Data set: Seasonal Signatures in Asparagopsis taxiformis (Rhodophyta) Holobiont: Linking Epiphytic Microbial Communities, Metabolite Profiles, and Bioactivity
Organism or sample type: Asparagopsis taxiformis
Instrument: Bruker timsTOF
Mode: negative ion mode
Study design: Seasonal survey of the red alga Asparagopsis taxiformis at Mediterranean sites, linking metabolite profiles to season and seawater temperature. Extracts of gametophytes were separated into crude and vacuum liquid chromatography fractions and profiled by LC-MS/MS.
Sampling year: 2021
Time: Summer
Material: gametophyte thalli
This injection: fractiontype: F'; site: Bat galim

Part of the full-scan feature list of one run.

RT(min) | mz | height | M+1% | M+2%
5.46 | 352.8493 | 1.9e3 | - | -
5.46 | 482.6743 | 1.8e3 | - | -
5.48 | 676.6312 | 3.3e3 | - | -
5.48 | 680.6243 | 2.0e3 | - | -
5.48 | 674.6293 | 1.7e3 | - | -
5.48 | 621.0223 | 1.7e3 | - | -
5.50 | 644.5069 | 5.0e3 | - | -
5.50 | 315.1582 | 4.8e3 | - | -
5.50 | 375.0989 | 2.5e3 | - | -
5.50 | 258.8438 | 2.2e3 | - | -
5.50 | 584.7056 | 1.8e3 | - | -
5.50 | 586.7034 | 1.4e3 | - | -
5.50 | 582.6925 | 1.3e3 | - | -
5.52 | 640.5097 | 4.4e3 | - | -
5.52 | 598.6863 | 2.9e3 | - | -
5.52 | 351.2187 | 2.3e3 | - | -
5.52 | 596.6870 | 2.2e3 | - | -
5.52 | 474.7692 | 2.0e3 | - | -
5.52 | 511.1700 | 1.7e3 | - | -
5.54 | 440.9957 | 3.6e3 | - | -
5.54 | 494.5927 | 2.9e3 | - | -
5.54 | 600.6849 | 2.3e3 | - | -
5.54 | 472.7717 | 1.8e3 | - | -
5.54 | 321.1715 | 1.6e3 | - | -
5.57 | 492.5945 | 3.3e3 | - | -
5.57 | 674.6142 | 2.7e3 | - | -
5.57 | 307.1916 | 1.9e3 | - | -
5.57 | 404.8454 | 1.7e3 | - | -
5.57 | 513.1688 | 1.6e3 | - | -
5.59 | 452.6627 | 4.8e3 | - | -
5.59 | 296.9047 | 4.7e3 | - | -
5.59 | 298.9030 | 4.0e3 | - | -
5.59 | 454.6605 | 3.4e3 | - | -
5.59 | 450.6645 | 3.4e3 | - | -
5.59 | 345.1460 | 2.5e3 | - | -
5.59 | 676.6147 | 2.4e3 | - | -
5.61 | 442.6786 | 3.8e3 | - | -
5.61 | 189.0769 | 2.8e3 | - | -
5.61 | 458.7371 | 2.7e3 | - | -
5.61 | 456.7391 | 2.6e3 | - | -
5.61 | 444.6758 | 2.6e3 | - | -
5.61 | 440.6805 | 2.1e3 | - | -
5.61 | 365.1973 | 1.5e3 | - | -
5.63 | 332.9081 | 2.9e3 | - | -
5.63 | 330.9103 | 2.4e3 | - | -
5.63 | 333.2073 | 2.4e3 | - | -
5.63 | 402.7469 | 2.1e3 | - | -
5.63 | 400.7494 | 1.7e3 | - | -
5.63 | 444.7750 | 1.6e3 | - | -
5.65 | 426.8674 | 5.1e3 | - | -
5.65 | 115.0036 | 3.2e3 | - | -
5.65 | 632.7107 | 2.2e3 | - | -
5.65 | 405.9791 | 2.0e3 | - | -
5.65 | 446.7731 | 1.7e3 | - | -
5.65 | 287.1658 | 1.7e3 | - | -
5.67 | 420.6763 | 3.1e3 | - | -
5.67 | 630.7107 | 3.0e3 | - | -
5.67 | 470.7751 | 2.5e3 | - | -
5.67 | 628.7108 | 2.2e3 | - | -
5.67 | 100.9858 | 1.6e3 | - | -
5.69 | 418.6785 | 4.5e3 | - | -
5.69 | 500.6023 | 3.9e3 | - | -
5.69 | 416.6808 | 3.7e3 | - | -
5.69 | 498.6049 | 3.7e3 | - | -
5.69 | 396.6721 | 2.8e3 | - | -
5.69 | 404.6637 | 2.4e3 | - | -
5.69 | 468.7772 | 2.3e3 | - | -
5.69 | 502.6006 | 1.8e3 | - | -
5.69 | 496.6067 | 1.7e3 | - | -
5.71 | 469.6895 | 2.3e3 | - | -
5.71 | 439.2341 | 2.1e3 | - | -
5.73 | 327.1356 | 3.2e3 | - | -
5.73 | 389.7631 | 2.0e3 | - | -
5.75 | 528.5758 | 5.0e3 | - | -
5.75 | 195.1392 | 4.8e3 | - | -
5.75 | 239.1291 | 4.5e3 | - | -
5.75 | 542.6766 | 3.9e3 | - | -
5.75 | 534.5696 | 3.7e3 | - | -
5.75 | 658.7064 | 2.3e3 | - | -
5.75 | 324.9723 | 1.4e3 | - | -
5.75 | 456.7577 | 1.4e3 | - | -
5.77 | 458.7549 | 3.2e3 | - | -
5.77 | 460.7524 | 3.0e3 | - | -
5.77 | 489.0534 | 2.7e3 | - | -
5.77 | 656.7085 | 2.3e3 | - | -
5.77 | 520.8249 | 1.7e3 | - | -
5.77 | 370.9409 | 1.6e3 | - | -
5.77 | 680.6270 | 1.3e3 | - | -
5.77 | 324.7559 | 1.2e3 | - | -
5.79 | 452.8487 | 3.7e3 | - | -
5.79 | 448.8520 | 3.6e3 | - | -
5.79 | 544.5785 | 3.4e3 | - | -
5.79 | 536.5834 | 3.1e3 | - | -
5.79 | 233.9423 | 2.3e3 | - | -
5.79 | 353.2335 | 1.9e3 | - | -
5.79 | 674.6340 | 1.5e3 | - | -
5.81 | 630.6934 | 3.0e3 | - | -
5.81 | 464.6647 | 2.9e3 | - | -
5.81 | 626.6973 | 2.7e3 | - | -
5.81 | 249.1500 | 2.6e3 | - | -
